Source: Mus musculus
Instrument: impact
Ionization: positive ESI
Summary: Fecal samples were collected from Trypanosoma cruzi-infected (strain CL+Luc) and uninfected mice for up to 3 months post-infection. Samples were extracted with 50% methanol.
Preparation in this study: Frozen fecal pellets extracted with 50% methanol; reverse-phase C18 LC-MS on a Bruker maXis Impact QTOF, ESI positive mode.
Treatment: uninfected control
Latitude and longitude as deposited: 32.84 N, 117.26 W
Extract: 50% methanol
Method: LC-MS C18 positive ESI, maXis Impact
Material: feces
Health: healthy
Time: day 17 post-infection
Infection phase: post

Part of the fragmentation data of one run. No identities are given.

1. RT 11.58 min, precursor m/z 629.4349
(117.0957 100%); (133.0905 50%); (158.9695 56%); (226.9548 70%)
(363.2091 55%); (389.2646 53%); (409.2610 59%); (425.2632 65%)
(432.2768 53%); (438.2883 78%); (439.2951 68%); (460.3043 48%)
(467.3114 96%); (489.3268 66%); (496.3344 82%); (505.3490 50%)
(525.3558 60%); (541.3485 58%); (547.3671 50%); (548.3599 78%)
(554.3790 97%); (555.3610 47%)

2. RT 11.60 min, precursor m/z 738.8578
(117.0967 88%); (175.1374 77%); (380.2509 73%); (402.2613 62%)
(431.2843 85%); (433.2799 67%); (438.2925 100%); (447.2951 81%)
(460.3030 84%); (467.3126 99%); (489.3226 91%); (491.3218 63%)
(496.3325 76%); (505.3374 65%); (518.3491 77%); (563.3764 59%)
(621.4171 69%); (679.4628 71%); (723.4908 77%); (735.5018 62%)
(736.4988 76%); (736.7408 58%)

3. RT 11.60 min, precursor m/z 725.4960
(117.0961 5%); (175.1363 6%); (380.2500 7%); (389.2567 7%)
(409.2708 8%); (438.2901 9%); (447.2945 8%); (467.3108 9%)
(496.3322 8%); (505.3377 6%); (525.3535 5%); (554.3775 5%)
(563.3768 6%); (621.4200 7%); (679.4609 7%); (706.1525 43%)
(706.4875 44%); (706.8212 25%); (707.1542 12%); (707.4911 5%)
(721.8327 10%); (725.4996 100%)

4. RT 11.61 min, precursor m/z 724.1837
(117.0962 11%); (175.1374 12%); (380.2482 14%); (389.2550 14%)
(409.2708 16%); (438.2917 17%); (447.2958 19%); (467.3116 19%)
(496.3309 14%); (505.3352 18%); (525.3521 12%); (563.3793 12%)
(621.4191 14%); (679.4626 17%); (706.1525 52%); (706.4871 57%)
(706.8214 28%); (720.8298 63%); (721.1618 100%); (721.4982 63%)
(721.8304 30%); (722.1652 13%)

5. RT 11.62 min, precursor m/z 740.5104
(117.0962 3%); (380.2485 3%); (402.2622 3%); (409.2686 3%)
(431.2821 4%); (433.2800 4%); (438.2904 4%); (447.2946 4%)
(460.3040 4%); (467.3123 4%); (489.3245 4%); (496.3327 4%)
(505.3359 3%); (518.3466 3%); (525.3510 3%); (547.3664 3%)
(621.4186 3%); (665.4473 3%); (679.4620 3%); (723.4861 3%)
(737.5020 4%); (740.5099 100%)

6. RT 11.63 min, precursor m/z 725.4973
(117.0963 7%); (175.1377 5%); (186.1287 5%); (380.2504 7%)
(389.2526 6%); (409.2699 10%); (438.2899 9%); (447.2946 9%)
(467.3109 9%); (467.8150 5%); (496.3312 8%); (496.8334 5%)
(505.3353 5%); (525.3542 8%); (525.8571 5%); (563.3776 7%)
(621.4189 7%); (679.4616 7%); (706.1535 15%); (706.4866 18%)
(706.8209 9%); (725.4995 100%)

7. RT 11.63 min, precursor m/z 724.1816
(117.0966 35%); (175.1367 25%); (380.2494 25%); (389.2534 31%)
(409.2708 49%); (438.2900 43%); (447.2932 41%); (467.3097 41%)
(496.3325 40%); (505.3369 37%); (525.3514 28%); (554.3737 25%)
(563.3770 31%); (621.4177 33%); (679.4615 34%); (706.1520 60%)
(706.4840 44%); (706.8247 30%); (720.8275 65%); (721.1623 100%)
(721.4985 67%); (721.8346 37%)

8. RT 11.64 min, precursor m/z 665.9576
(115.0824 58%); (157.1266 51%); (175.1366 48%); (226.9568 81%)
(388.2465 66%); (405.2485 64%); (438.2885 50%); (447.2890 48%)
(475.3036 74%); (475.8034 48%); (482.3147 54%); (497.3252 48%)
(504.3319 56%); (540.3512 56%); (555.3647 54%); (562.3616 62%)
(637.4134 60%); (663.4458 84%); (663.6926 100%); (663.9464 84%)
(664.4476 62%); (665.9533 87%)

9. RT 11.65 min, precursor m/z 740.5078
(117.0964 4%); (380.2475 3%); (389.2528 3%); (402.2607 3%)
(409.2689 4%); (431.2822 5%); (433.2779 3%); (438.2901 5%)
(447.2940 4%); (460.3036 5%); (467.3102 5%); (489.3239 5%)
(491.3203 3%); (496.3318 4%); (518.3433 3%); (547.3654 3%)
(563.3782 3%); (621.4177 3%); (679.4599 3%); (723.4866 4%)
(737.5003 4%); (740.5085 100%)

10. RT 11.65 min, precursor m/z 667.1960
(117.0952 4%); (133.0914 4%); (175.1380 4%); (226.9552 7%)
(388.2459 5%); (417.2675 6%); (424.2776 4%); (432.2742 5%)
(439.2822 5%); (446.2864 5%); (467.3083 5%); (468.3008 6%)
(475.3055 6%); (496.3278 4%); (511.3423 4%); (533.3541 4%)
(540.3607 5%); (548.3604 4%); (569.3776 4%); (663.6978 4%)
(663.9420 4%); (667.1971 100%)

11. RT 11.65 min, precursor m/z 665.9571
(115.0786 54%); (117.0955 71%); (158.9697 53%); (226.9555 78%)
(381.2392 49%); (389.2494 53%); (409.2712 55%); (425.2672 65%)
(431.2803 50%); (438.2898 54%); (439.2810 51%); (446.2896 59%)
(467.3093 64%); (497.3218 58%); (511.3430 46%); (525.3519 56%)
(526.3439 49%); (555.3597 66%); (562.3692 58%); (663.4437 54%)
(663.6944 63%); (665.9598 100%)

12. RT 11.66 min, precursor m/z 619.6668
(158.9690 3%); (226.9555 4%); (380.2445 5%); (389.2462 4%)
(409.2692 6%); (409.7719 3%); (432.2744 3%); (438.2914 3%)
(438.7855 3%); (447.2921 3%); (460.8029 3%); (467.3142 3%)
(490.3180 3%); (496.3388 7%); (519.3372 3%); (525.3591 5%)
(525.8526 4%); (573.3586 3%); (577.3759 4%); (617.3997 6%)
(617.9102 5%); (619.6667 100%)

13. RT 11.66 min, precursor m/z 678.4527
(117.0962 7%); (157.1257 5%); (175.1367 5%); (373.2440 5%)
(409.2726 6%); (419.2635 5%); (431.2781 7%); (433.2695 4%)
(438.2925 9%); (438.7893 5%); (439.2778 6%); (446.2833 5%)
(447.2943 5%); (460.3006 5%); (489.3235 5%); (496.3249 5%)
(518.3423 6%); (525.3540 7%); (549.3503 4%); (554.3673 5%)
(675.4512 5%); (678.4524 100%)

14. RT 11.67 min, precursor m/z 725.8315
(117.0957 4%); (175.1369 4%); (380.2484 5%); (389.2518 5%)
(409.2684 7%); (409.7708 3%); (438.2893 7%); (438.7891 3%)
(447.2939 7%); (467.3091 8%); (467.8112 4%); (496.3309 6%)
(496.8316 4%); (505.3340 5%); (525.3523 5%); (554.3710 4%)
(563.3747 5%); (621.4177 5%); (679.4578 5%); (706.1493 3%)
(706.4872 3%); (725.8321 100%)

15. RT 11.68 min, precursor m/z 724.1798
(117.0955 55%); (175.1372 64%); (186.1288 49%); (351.2282 38%)
(380.2477 57%); (389.2532 76%); (409.2690 92%); (409.7705 37%)
(438.2893 92%); (438.7913 49%); (447.2929 92%); (467.3099 100%)
(467.8113 46%); (496.3320 83%); (496.8318 47%); (505.3336 84%)
(525.3521 66%); (554.3752 43%); (563.3766 68%); (621.4187 81%)
(679.4587 87%); (721.1563 36%)

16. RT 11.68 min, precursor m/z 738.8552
(117.0959 98%); (175.1364 60%); (389.2522 65%); (402.2617 74%)
(409.2679 80%); (431.2819 87%); (438.2878 98%); (447.2928 92%)
(460.3046 90%); (467.3092 90%); (489.3223 100%); (491.3199 73%)
(496.3299 69%); (518.3431 81%); (525.3495 67%); (547.3672 75%)
(563.3752 88%); (621.4174 65%); (665.4454 72%); (679.4601 72%)
(723.4834 72%); (736.9905 61%)

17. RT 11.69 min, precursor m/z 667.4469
(117.0950 4%); (226.9551 7%); (395.2483 5%); (409.2700 5%)
(439.2797 6%); (446.2868 5%); (447.2901 6%); (460.2999 4%)
(461.2950 4%); (467.3093 5%); (490.3114 5%); (496.3277 6%)
(511.3366 5%); (512.3284 5%); (518.3413 5%); (519.3316 5%)
(525.3500 6%); (540.3571 4%); (554.3724 4%); (563.3609 4%)
(612.4084 5%); (667.4456 100%)

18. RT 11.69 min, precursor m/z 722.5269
(117.0952 37%); (175.1367 40%); (351.2267 36%); (380.2478 49%)
(389.2519 51%); (409.2690 86%); (409.7702 36%); (438.2896 84%)
(438.7911 42%); (447.2936 74%); (467.3110 100%); (467.8113 46%)
(496.3303 71%); (496.8305 42%); (505.3336 65%); (525.3522 66%)
(525.8528 38%); (554.3738 52%); (563.3757 53%); (583.3926 36%)
(621.4175 58%); (679.4592 63%)

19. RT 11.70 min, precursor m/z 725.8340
(117.0964 4%); (175.1378 3%); (380.2487 5%); (389.2531 5%)
(409.2705 6%); (409.7715 3%); (438.2896 7%); (438.7928 3%)
(447.2948 7%); (467.3116 8%); (467.8131 4%); (496.3324 6%)
(496.8337 3%); (505.3349 5%); (525.3531 5%); (525.8544 3%)
(554.3751 4%); (563.3785 4%); (621.4193 5%); (679.4599 6%)
(680.4646 3%); (725.8339 100%)

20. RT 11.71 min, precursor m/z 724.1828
(117.0964 56%); (175.1375 57%); (186.1291 40%); (233.1789 33%)
(380.2495 52%); (389.2537 71%); (409.2703 85%); (438.2910 91%)
(438.7933 55%); (447.2948 91%); (467.3107 100%); (467.8152 52%)
(496.3318 81%); (496.8337 44%); (505.3362 86%); (525.3522 65%)
(525.8544 40%); (554.3736 52%); (563.3770 73%); (621.4182 74%)
(679.4607 85%); (680.4628 36%)

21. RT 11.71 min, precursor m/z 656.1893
(117.0966 3%); (226.9549 4%); (395.2562 3%); (402.2650 2%)
(417.2661 4%); (446.2871 3%); (447.2860 3%); (453.2959 4%)
(461.2912 2%); (467.3083 3%); (482.3196 3%); (482.8127 3%)
(497.3241 3%); (526.3417 2%); (540.3569 4%); (547.3640 2%)
(562.3736 2%); (569.3806 2%); (577.3737 2%); (584.3818 2%)
(609.3841 2%); (656.1913 100%)

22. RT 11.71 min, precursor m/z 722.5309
(117.0958 44%); (175.1372 41%); (186.1290 40%); (380.2495 62%)
(389.2525 59%); (409.2684 77%); (409.7710 30%); (438.2908 100%)
(438.7927 48%); (447.2937 78%); (467.3108 95%); (467.8131 55%)
(496.3318 91%); (496.8349 41%); (505.3361 61%); (525.3533 62%)
(525.8553 36%); (554.3744 43%); (563.3766 57%); (583.3956 32%)
(621.4197 72%); (679.4593 83%)

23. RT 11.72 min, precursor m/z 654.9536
(117.0966 52%); (366.2306 72%); (395.2464 53%); (405.2533 57%)
(424.2749 52%); (431.2784 83%); (432.2760 56%); (438.2863 78%)
(439.2810 64%); (447.2886 53%); (468.2992 55%); (475.3043 52%)
(482.3159 57%); (482.8216 56%); (497.3261 71%); (504.3290 57%)
(533.3513 79%); (563.3654 62%); (652.4349 100%); (652.6898 71%)
(652.9285 67%); (653.1912 56%)

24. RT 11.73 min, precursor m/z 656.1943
(99.0857 3%); (117.0972 3%); (359.2272 2%); (417.2646 3%)
(419.2674 3%); (424.2731 3%); (431.2830 3%); (439.2849 4%)
(446.2867 3%); (453.2909 3%); (460.2975 4%); (461.2912 3%)
(475.3107 3%); (482.3199 4%); (496.3266 3%); (511.3394 3%)
(526.3410 3%); (540.3633 3%); (562.3688 2%); (569.3754 3%)
(651.4344 3%); (656.1932 100%)

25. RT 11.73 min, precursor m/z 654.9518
(117.0973 53%); (133.0912 67%); (388.2432 62%); (389.2516 57%)
(395.2536 61%); (409.2655 60%); (424.2793 60%); (438.2916 51%)
(482.3126 51%); (496.3335 100%); (497.3331 52%); (504.3277 63%)
(533.3514 65%); (540.3627 61%); (547.3637 56%); (548.3553 76%)
(569.8802 54%); (577.3695 55%); (593.3835 64%); (651.4352 93%)
(652.4408 70%); (652.6905 94%)

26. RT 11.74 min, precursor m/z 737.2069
(117.0962 82%); (375.2396 59%); (389.2534 63%); (402.2629 84%)
(409.2719 82%); (431.2821 80%); (433.2786 58%); (438.2913 90%)
(447.2944 86%); (460.3057 92%); (467.3127 100%); (489.3263 66%)
(491.3233 65%); (496.3339 69%); (496.8365 57%); (505.3372 60%)
(518.3456 88%); (525.3539 75%); (563.3799 60%); (621.4191 58%)
(679.4661 56%); (723.4879 65%)

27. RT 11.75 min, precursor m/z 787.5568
(117.0962 97%); (175.1395 71%); (186.1281 71%); (233.1779 65%)
(388.2467 58%); (446.2870 59%); (447.2946 64%); (467.3110 73%)
(475.3110 80%); (496.3312 64%); (504.3301 99%); (505.3378 64%)
(533.3522 82%); (562.3707 61%); (563.3713 64%); (583.3956 56%)
(621.4173 66%); (679.4634 62%); (737.5048 58%); (740.1769 94%)
(740.5109 100%); (740.8439 77%)

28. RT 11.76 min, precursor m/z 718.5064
(117.0966 85%); (157.1270 31%); (175.1377 51%); (233.1789 39%)
(351.2291 31%); (380.2494 52%); (389.2549 79%); (409.2708 73%)
(438.2924 100%); (438.7948 36%); (447.2969 99%); (467.3124 87%)
(496.3339 76%); (496.8363 31%); (505.3378 70%); (525.3552 65%)
(554.3760 46%); (563.3798 68%); (621.4215 66%); (679.4619 65%)
(714.9813 44%); (715.2342 32%)

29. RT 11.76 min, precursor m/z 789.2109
(99.0864 3%); (117.0967 3%); (157.1275 3%); (175.1375 3%)
(409.2724 3%); (438.2907 4%); (446.2892 3%); (447.2957 4%)
(467.3095 4%); (475.3093 3%); (496.3307 4%); (504.3304 3%)
(505.3363 3%); (533.3543 3%); (562.3746 3%); (563.3815 3%)
(679.4601 3%); (725.8375 3%); (740.1750 4%); (740.5146 4%)
(740.8430 3%); (789.2104 100%)

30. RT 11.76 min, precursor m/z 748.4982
(115.0804 1%); (117.0980 1%); (409.2715 1%); (467.3166 1%)
(482.3206 1%); (714.9825 1%); (725.1536 2%); (725.3987 2%)
(725.5035 100%); (725.8367 97%); (725.9249 2%); (726.0689 1%)
(726.1710 67%); (726.5037 36%); (726.8409 15%); (727.1743 6%)
(727.5009 2%); (744.8459 7%); (745.1791 7%); (745.5107 4%)
(745.8428 4%); (746.1688 3%)

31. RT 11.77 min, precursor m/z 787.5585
(117.0964 100%); (157.1274 54%); (175.1364 80%); (380.2503 49%)
(389.2563 65%); (417.2671 63%); (438.2923 77%); (446.2881 73%)
(447.2974 61%); (463.2913 50%); (467.3117 69%); (475.3111 67%)
(504.3349 52%); (505.3364 54%); (533.3526 54%); (563.3786 58%)
(679.4584 67%); (695.4562 59%); (737.5040 53%); (740.5150 98%)
(740.8454 70%); (784.5348 50%)

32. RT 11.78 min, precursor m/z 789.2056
(117.0959 4%); (175.1367 3%); (409.2725 3%); (417.2671 3%)
(438.2911 4%); (446.2888 4%); (447.2923 3%); (467.3094 3%)
(475.3097 3%); (496.3311 3%); (504.3304 3%); (504.8315 3%)
(505.3354 4%); (533.3482 4%); (679.4619 3%); (725.4988 3%)
(725.8319 4%); (737.4985 3%); (740.1777 3%); (740.5056 3%)
(753.5001 3%); (789.2078 100%)

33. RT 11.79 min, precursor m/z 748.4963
(117.0968 1%); (725.5002 95%); (725.6324 1%); (725.7199 2%)
(725.8339 100%); (726.0126 2%); (726.1678 61%); (726.5027 37%)
(726.8367 12%); (727.1734 5%); (727.5080 2%); (732.0108 1%)
(744.5116 1%); (744.8402 7%); (745.1749 8%); (745.5131 5%)
(745.8411 4%); (746.1757 2%); (746.5009 2%); (748.4897 1%)

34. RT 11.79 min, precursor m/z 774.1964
(117.0963 6%); (380.2501 5%); (409.2671 5%); (424.2758 6%)
(438.2901 4%); (447.2931 5%); (453.2986 6%); (467.3091 6%)
(482.3134 4%); (496.3339 7%); (511.3367 5%); (540.3569 6%)
(563.3743 4%); (569.3761 4%); (679.4641 4%); (725.4993 17%)
(725.8360 19%); (726.1660 10%); (726.5004 4%); (737.5005 4%)
(767.5104 6%); (774.1967 100%)

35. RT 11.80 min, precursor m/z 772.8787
(117.0955 37%); (157.1266 21%); (175.1373 29%); (226.9546 19%)
(380.2480 23%); (395.2520 20%); (424.2736 21%); (438.2916 23%)
(453.2968 28%); (467.3142 22%); (477.3041 21%); (482.3152 31%)
(496.3347 31%); (511.3365 36%); (621.4201 20%); (679.4594 24%)
(725.5014 87%); (725.8345 100%); (726.1649 58%); (726.4976 31%)
(737.5014 27%); (769.5255 20%)

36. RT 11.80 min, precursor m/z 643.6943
(133.0901 39%); (410.2579 70%); (417.2708 45%); (438.2879 47%)
(447.2970 49%); (468.3055 36%); (504.3315 55%); (511.3393 42%)
(511.8433 59%); (525.3506 51%); (526.3414 44%); (533.3556 36%)
(547.8555 45%); (548.3545 44%); (562.3649 37%); (569.3741 45%)
(584.3902 45%); (591.3910 37%); (640.4095 100%); (640.9185 91%)
(641.4260 82%); (641.6793 53%)

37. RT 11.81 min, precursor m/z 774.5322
(99.0856 3%); (117.0958 4%); (175.1367 3%); (424.2750 4%)
(438.2915 4%); (447.2931 3%); (453.2963 3%); (453.7967 3%)
(467.3114 4%); (482.3157 4%); (496.3303 3%); (511.3359 5%)
(511.8381 3%); (540.3572 3%); (621.4198 3%); (679.4601 3%)
(725.5003 8%); (725.8337 11%); (726.1685 9%); (726.5001 4%)
(737.5049 4%); (774.5326 100%)

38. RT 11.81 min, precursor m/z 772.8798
(117.0969 27%); (175.1366 32%); (361.2236 24%); (389.2527 23%)
(409.2681 24%); (424.2751 29%); (438.2907 39%); (447.2953 29%)
(453.2950 36%); (467.3096 31%); (482.3162 25%); (496.3331 24%)
(505.3335 28%); (511.3354 36%); (525.3509 26%); (540.3555 35%)
(679.4590 23%); (709.4698 28%); (725.4960 89%); (725.8329 100%)
(726.1702 64%); (726.5049 33%)

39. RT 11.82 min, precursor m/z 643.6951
(233.1769 26%); (402.2639 33%); (403.2563 25%); (438.2914 60%)
(439.2827 34%); (453.2876 30%); (460.3067 26%); (467.3169 34%)
(482.3178 43%); (483.3098 27%); (489.3183 30%); (518.3442 28%)
(518.8427 25%); (526.3514 28%); (540.3568 37%); (554.3672 25%)
(555.3627 27%); (583.8928 26%); (640.4122 100%); (640.9123 36%)
(641.4194 68%); (641.9346 30%)

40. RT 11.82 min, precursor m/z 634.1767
(90.9819 4%); (117.0955 3%); (133.0890 3%); (158.9690 9%)
(226.9539 27%); (387.2385 4%); (405.2492 3%); (411.2717 3%)
(431.2835 3%); (438.2899 4%); (475.3050 3%); (482.3131 3%)
(511.3368 5%); (533.3491 3%); (540.3564 3%); (562.3668 3%)
(563.3801 3%); (598.9141 3%); (630.9212 5%); (631.4038 14%)
(632.4134 5%); (634.1791 100%)

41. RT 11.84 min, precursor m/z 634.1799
(90.9834 4%); (158.9681 11%); (226.9545 28%); (405.2494 3%)
(424.2751 3%); (431.2850 3%); (446.2917 3%); (453.2900 4%)
(482.3212 4%); (496.3281 3%); (504.3297 6%); (525.3538 4%)
(526.3444 3%); (540.3651 5%); (547.8685 3%); (577.3890 3%)
(583.3950 3%); (591.3939 4%); (606.8946 4%); (631.4062 9%)
(632.4031 5%); (634.1791 100%)

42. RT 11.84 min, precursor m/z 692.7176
(117.0967 10%); (133.0892 6%); (175.1367 6%); (216.9287 6%)
(226.9546 7%); (233.1764 7%); (388.2436 8%); (417.2664 6%)
(438.2915 6%); (504.3320 6%); (505.3300 6%); (554.3701 7%)
(562.3748 6%); (584.3856 6%); (613.4042 6%); (621.4031 6%)
(656.1986 7%); (681.4452 6%); (689.2165 8%); (689.4664 22%)
(689.7118 13%); (692.7154 100%)

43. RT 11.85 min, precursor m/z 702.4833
(99.0882 22%); (115.0824 22%); (117.0968 23%); (158.9689 29%)
(175.1372 23%); (226.9553 100%); (380.2472 19%); (409.2665 20%)
(417.2643 19%); (447.2930 21%); (467.3150 20%); (496.3336 29%)
(504.3282 29%); (505.3354 24%); (583.3976 19%); (681.9606 23%)
(698.9614 29%); (699.4672 19%); (699.9619 29%); (700.2114 27%)
(700.4632 22%); (702.4803 24%)

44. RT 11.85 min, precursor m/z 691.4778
(117.0957 22%); (151.0902 24%); (175.1369 32%); (216.9281 22%)
(409.2673 33%); (410.2677 22%); (432.2700 27%); (438.2897 27%)
(439.2856 25%); (475.3058 26%); (496.3260 37%); (497.3167 22%)
(504.3284 24%); (525.8558 29%); (533.3475 23%); (577.3735 22%)
(678.2100 22%); (688.9599 61%); (689.2142 84%); (689.4594 100%)
(689.7072 38%); (689.9730 26%)

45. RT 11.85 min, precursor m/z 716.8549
(117.0964 30%); (175.1378 30%); (380.2507 33%); (389.2533 24%)
(409.2724 40%); (438.2894 38%); (438.7922 16%); (447.2938 35%)
(467.3105 30%); (467.8106 16%); (496.3334 27%); (505.3370 24%)
(525.3564 22%); (554.3754 18%); (563.3759 24%); (621.4249 19%)
(679.4633 25%); (703.7244 14%); (714.4774 54%); (714.7309 100%)
(714.9816 78%); (715.2304 63%)

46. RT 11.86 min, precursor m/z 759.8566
(117.0964 4%); (157.1270 4%); (409.2708 4%); (431.2835 4%)
(438.2923 4%); (460.3034 3%); (467.3118 4%); (489.3215 5%)
(496.3319 5%); (505.3346 4%); (518.3430 4%); (525.3569 5%)
(621.4189 4%); (679.4587 4%); (723.4843 4%); (737.5004 3%)
(740.1708 8%); (740.5084 9%); (740.8434 6%); (741.1792 3%)
(756.4961 4%); (759.8561 100%)

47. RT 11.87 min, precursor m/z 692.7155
(117.0966 7%); (133.0900 6%); (175.1369 6%); (226.9575 6%)
(409.2662 5%); (438.2861 5%); (446.2828 6%); (475.3064 6%)
(482.3115 5%); (490.3130 5%); (504.3255 5%); (548.3595 7%)
(555.3616 6%); (555.8654 6%); (570.3783 7%); (583.3976 6%)
(655.9380 5%); (681.4493 6%); (689.2142 9%); (689.4539 8%)
(689.7099 6%); (692.7144 100%)

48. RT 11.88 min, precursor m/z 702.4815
(117.0955 31%); (158.9697 18%); (175.1378 27%); (226.9548 100%)
(233.1758 15%); (424.2737 15%); (438.2894 25%); (439.2728 20%)
(446.2876 15%); (447.2888 22%); (455.9552 16%); (468.3063 24%)
(512.3259 15%); (540.3523 16%); (599.3952 15%); (681.9617 33%)
(698.9550 33%); (699.4572 38%); (699.9655 32%); (700.2083 16%)
(700.4537 22%); (702.4802 25%)

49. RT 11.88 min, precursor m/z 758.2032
(117.0954 82%); (175.1369 66%); (380.2487 77%); (402.2614 77%)
(409.2666 80%); (431.2784 71%); (438.2911 91%); (447.2967 77%)
(460.3052 92%); (467.3088 91%); (491.3217 62%); (496.3280 65%)
(518.3428 67%); (563.3798 77%); (607.4058 66%); (679.4641 72%)
(737.4964 67%); (740.1710 100%); (740.5126 92%); (754.8481 86%)
(755.1829 93%); (756.5020 83%)

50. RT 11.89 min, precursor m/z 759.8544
(117.0956 4%); (175.1368 3%); (380.2466 4%); (402.2603 5%)
(409.2663 3%); (431.2773 5%); (433.2780 3%); (438.2887 5%)
(447.2945 3%); (460.2993 5%); (467.3081 3%); (489.3208 4%)
(489.8273 3%); (496.3285 4%); (518.3456 3%); (525.3486 4%)
(547.3633 3%); (563.3748 3%); (723.4872 3%); (740.4993 4%)
(740.8413 3%); (759.8544 100%)

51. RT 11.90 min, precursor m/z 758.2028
(99.0867 53%); (117.0951 100%); (157.1240 60%); (402.2616 49%)
(409.2697 55%); (431.2817 74%); (433.2767 52%); (438.2889 73%)
(447.2954 67%); (460.3031 82%); (467.3113 63%); (467.8114 54%)
(489.3224 73%); (496.3315 93%); (505.3369 51%); (518.3422 55%)
(547.3674 53%); (679.4617 69%); (723.4861 81%); (737.5018 58%)
(740.1706 52%); (755.1808 81%)

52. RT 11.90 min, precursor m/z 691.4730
(117.0957 76%); (175.1368 51%); (177.1179 41%); (226.9550 66%)
(371.2437 49%); (438.2838 47%); (446.2829 44%); (447.2944 52%)
(496.3332 54%); (511.3340 49%); (525.3517 50%); (548.3581 42%)
(554.3669 60%); (569.3682 48%); (584.3893 43%); (670.9520 59%)
(671.4500 43%); (688.9573 100%); (689.2048 67%); (689.4615 66%)
(689.7008 47%); (691.4653 75%)

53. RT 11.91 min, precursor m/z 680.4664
(89.0647 15%); (117.0946 19%); (133.0891 20%); (175.1365 17%)
(417.2653 15%); (439.2751 14%); (468.3017 18%); (497.3164 20%)
(533.3480 14%); (540.3492 14%); (541.3439 13%); (562.3649 13%)
(667.2032 18%); (667.4476 23%); (677.2122 17%); (677.4055 52%)
(677.7041 17%); (677.9505 71%); (678.1996 100%); (678.4525 67%)
(678.7043 28%); (678.9580 16%)

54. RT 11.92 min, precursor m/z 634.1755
(87.0486 2%); (90.9821 2%); (158.9673 3%); (226.9536 13%)
(380.2460 3%); (410.2576 2%); (411.9307 2%); (438.2894 4%)
(461.2962 3%); (467.3046 2%); (482.3138 2%); (496.3284 3%)
(496.8310 2%); (505.3311 2%); (518.3392 2%); (525.3454 2%)
(548.3473 2%); (554.3780 2%); (577.3732 3%); (631.4076 5%)
(632.4143 2%); (634.1765 100%)

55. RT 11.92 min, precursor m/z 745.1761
(380.2465 5%); (389.2511 5%); (409.2673 7%); (438.2914 8%)
(438.7905 6%); (447.2931 5%); (467.3055 9%); (467.8105 4%)
(496.3297 6%); (505.3337 4%); (525.3482 6%); (525.8538 4%)
(554.3726 6%); (563.3761 4%); (621.4146 5%); (679.4556 6%)
(725.4979 32%); (725.8330 34%); (726.1694 19%); (726.4985 11%)
(737.4979 6%); (745.1783 100%)

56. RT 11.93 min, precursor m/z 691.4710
(117.0965 70%); (175.1368 77%); (226.9535 90%); (409.2685 81%)
(432.2697 54%); (439.2805 61%); (446.2854 62%); (447.2944 49%)
(460.3014 56%); (496.3261 84%); (497.3309 59%); (505.3190 50%)
(525.3491 71%); (583.8948 59%); (591.3914 64%); (598.3987 57%)
(670.9571 63%); (671.4469 50%); (688.4609 51%); (689.2074 51%)
(689.4544 100%); (691.4801 50%)

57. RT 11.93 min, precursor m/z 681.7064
(99.0856 5%); (226.9541 4%); (366.2307 4%); (388.2454 4%)
(417.2676 4%); (432.2689 4%); (468.3010 5%); (511.3318 5%)
(512.3275 4%); (526.3407 5%); (555.3576 4%); (562.3661 4%)
(577.3690 5%); (584.3828 5%); (591.3937 4%); (591.8918 4%)
(667.2017 4%); (678.2075 7%); (678.4520 9%); (678.7069 6%)
(679.4486 4%); (681.7066 100%)

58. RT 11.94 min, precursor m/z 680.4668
(117.0955 31%); (133.0908 30%); (175.1363 29%); (388.2474 28%)
(403.2527 29%); (439.2791 27%); (446.2878 33%); (468.2960 29%)
(504.3289 39%); (512.3279 28%); (526.3470 32%); (533.3425 44%)
(533.8528 27%); (540.3606 30%); (623.3916 30%); (677.4102 100%)
(677.9538 94%); (678.2020 76%); (678.4087 58%); (678.4507 58%)
(678.7053 53%); (680.4619 32%)

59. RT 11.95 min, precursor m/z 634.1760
(90.9814 3%); (158.9690 6%); (226.9543 15%); (389.2563 3%)
(403.2509 3%); (409.2682 3%); (410.2596 2%); (435.2617 2%)
(438.2881 2%); (447.2906 2%); (461.2914 2%); (467.3112 3%)
(489.3161 2%); (490.3162 3%); (496.3296 3%); (525.3557 3%)
(526.3425 3%); (548.3557 5%); (554.3736 4%); (554.8769 2%)
(631.3998 7%); (634.1759 100%)

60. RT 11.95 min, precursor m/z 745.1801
(117.0948 4%); (380.2473 5%); (389.2544 4%); (409.2694 6%)
(438.2871 8%); (438.7910 5%); (447.2942 7%); (467.3110 9%)
(496.3322 8%); (496.8332 4%); (525.3527 6%); (525.8529 4%)
(554.3733 4%); (563.3737 4%); (621.4167 5%); (679.4585 6%)
(725.4996 15%); (725.8335 16%); (726.1685 9%); (726.5005 5%)
(737.5009 7%); (745.1785 100%)
